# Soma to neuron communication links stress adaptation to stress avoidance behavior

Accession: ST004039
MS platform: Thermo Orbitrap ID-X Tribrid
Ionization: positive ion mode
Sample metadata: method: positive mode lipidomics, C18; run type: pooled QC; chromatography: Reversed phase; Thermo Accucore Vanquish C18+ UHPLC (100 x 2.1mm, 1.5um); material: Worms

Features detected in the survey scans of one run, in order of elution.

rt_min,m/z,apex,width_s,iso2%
19.05,792.7075,5.6e5,8,-
19.05,1018.7834,5.6e5,8,-
19.05,727.5848,4.6e5,8,-
19.05,1006.7836,1.6e5,11,-
19.08,609.5818,1.0e6,6,-
19.08,626.6084,5.2e5,6,-
19.08,912.7074,3.9e5,12,-
19.08,918.7755,2.6e5,20,-
19.08,668.6190,2.1e5,12,-
19.08,339.2893,1.6e5,9,-
19.10,781.4594,1.1e6,5,-
19.10,688.6239,4.9e5,6,-
19.10,518.3324,1.7e5,198,-
19.13,642.6033,1.2e6,6,-
19.13,874.6918,6.0e5,15,-
19.13,607.5659,5.4e5,6,-
19.13,725.6492,4.0e5,8,-
19.13,766.6920,3.7e5,8,-
19.13,701.5691,2.3e5,8,-
19.13,780.7070,1.9e5,6,-
19.15,702.6370,8.8e5,8,-
19.15,725.7131,5.3e5,9,-
19.15,864.7651,4.9e5,11,-
19.15,647.5587,4.3e5,8,-
19.15,836.6763,2.3e5,12,-
19.18,650.6447,1.8e6,6,-
19.18,812.6549,1.4e6,6,-
19.18,674.6446,5.9e5,8,-
19.18,760.6449,5.0e5,21,-
19.18,702.6759,3.4e5,6,-
19.18,596.5977,2.4e5,6,-
19.18,683.6739,2.4e5,6,-
19.18,632.6339,2.4e5,11,-
19.18,810.6601,2.3e5,9,-
19.18,652.6244,1.7e5,6,-
19.18,840.6865,1.6e5,12,-
19.20,712.6813,1.8e6,6,-
19.23,862.6918,5.7e5,15,21
19.23,856.6790,3.9e5,6,-
19.25,750.6603,1.7e6,9,15
19.25,727.5847,3.9e5,9,-
19.25,763.6561,2.8e5,8,-
19.28,966.7505,6.4e5,14,26
19.28,943.6787,1.9e5,8,-
19.28,979.7504,1.7e5,8,-
19.30,900.7649,4.0e5,11,-
19.30,906.7754,2.5e5,21,-
19.30,819.7266,2.4e5,6,-
19.33,776.6764,1.5e6,8,19
19.33,738.6614,8.1e5,8,46
19.33,798.6606,5.4e5,9,-
19.33,753.6001,3.9e5,11,-
19.33,818.7231,2.8e5,8,-
19.33,789.6723,2.7e5,8,-
19.33,780.7075,2.6e5,12,-
19.36,784.7184,1.5e6,6,-
19.36,755.6659,1.0e6,6,-
19.36,719.5947,8.2e5,6,-
19.36,798.7334,6.3e5,6,-
19.36,812.6765,3.2e5,8,-
19.36,684.6136,2.2e5,6,-
19.36,715.5856,2.0e5,11,-
19.38,824.6763,7.8e5,8,-
19.38,992.7703,6.6e5,6,25
19.38,676.6600,6.3e5,6,-
19.38,862.7491,4.7e5,17,-
19.38,852.7072,3.1e5,6,-
19.38,812.7333,2.2e5,9,-
19.41,890.7807,1.3e6,11,-
19.41,926.7232,6.0e5,6,-
19.41,792.7076,5.7e5,6,-
19.41,918.8109,5.0e5,9,-
19.41,928.7963,4.9e5,14,-
19.41,1008.7993,4.5e5,11,26
19.41,874.7492,2.8e5,64,-
19.41,920.7907,2.3e5,15,-
19.43,786.6606,5.9e5,23,-
19.43,700.6600,5.3e5,6,-
19.43,928.7383,5.1e5,6,-
19.43,690.6765,3.2e5,9,-
19.43,982.7832,2.4e5,14,-
19.43,848.7329,2.1e5,8,-
19.46,896.7490,1.4e6,6,26
19.46,662.6449,9.8e5,8,-
19.46,868.7174,9.1e5,6,22
19.46,732.7223,3.9e5,8,-
19.46,474.3062,2.6e5,43,-
19.46,414.2850,1.9e5,15,-
19.46,548.3794,1.5e5,55,-
19.48,652.6600,8.1e5,6,-
19.48,850.6916,6.2e5,14,-
19.48,914.7806,4.7e5,11,-
19.48,664.6241,4.0e5,6,-
19.48,1020.7988,1.8e5,8,-
19.48,834.7183,1.6e5,27,-
19.51,1032.7990,9.4e5,9,31
19.53,932.7907,2.7e5,11,-
19.53,844.6783,2.2e5,8,-
19.56,726.6968,1.7e6,6,-
19.56,664.6603,1.0e6,8,-
